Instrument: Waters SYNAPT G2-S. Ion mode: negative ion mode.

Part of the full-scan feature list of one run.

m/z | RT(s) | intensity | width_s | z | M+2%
449.196 | 212 | 3.3e3 | 16 | 1 | -
460.145 | 212 | 2.4e3 | 36 | - | -
283.116 | 212 | 2.4e3 | 16 | - | -
425.137 | 212 | 1.4e3 | 20 | - | -
361.146 | 216 | 2.5e4 | 16 | 1 | -
197.081 | 216 | 8.4e3 | 21 | - | -
383.127 | 216 | 8.1e3 | 13 | 1 | -
219.063 | 216 | 8.0e3 | 16 | - | -
399.160 | 216 | 3.3e3 | 16 | - | -
153.092 | 216 | 2.4e3 | 33 | - | -
185.081 | 216 | 2.2e3 | 20 | - | -
217.048 | 216 | 1.7e3 | 28 | - | -
273.005 | 216 | 1.6e3 | 16 | - | -
309.040 | 216 | 1.4e3 | 16 | - | -
191.070 | 216 | 1.3e3 | 32 | - | -
425.175 | 221 | 3.8e3 | 16 | 1 | -
207.063 | 221 | 3.1e3 | 21 | - | -
347.166 | 221 | 3.0e3 | 16 | - | -
455.182 | 221 | 1.7e3 | 16 | - | -
385.144 | 221 | 1.7e3 | 28 | - | -
285.168 | 221 | 1.1e3 | 20 | - | -
399.123 | 221 | 1.1e3 | 16 | - | -
345.151 | 224 | 1.9e4 | 16 | - | -
387.197 | 224 | 1.1e4 | 16 | - | -
243.122 | 224 | 8.2e3 | 16 | - | -
265.104 | 224 | 2.9e3 | 16 | - | -
413.136 | 224 | 2.6e3 | 20 | - | -
222.973 | 224 | 2.3e3 | 20 | - | -
385.164 | 229 | 3.2e4 | 12 | - | -
343.135 | 229 | 4.2e3 | 20 | - | -
313.090 | 229 | 2.9e3 | 36 | - | -
387.163 | 229 | 2.3e3 | 15 | - | -
231.121 | 229 | 1.1e3 | 15 | - | -
399.160 | 232 | 4.0e3 | 25 | 1 | -
193.049 | 232 | 3.9e3 | 23 | - | -
447.216 | 232 | 3.8e3 | 16 | 1 | -
193.034 | 232 | 3.1e3 | 16 | - | -
451.151 | 232 | 2.8e3 | 23 | - | -
217.016 | 236 | 2.9e4 | 12 | - | -
459.143 | 236 | 1.6e4 | 15 | 1 | -
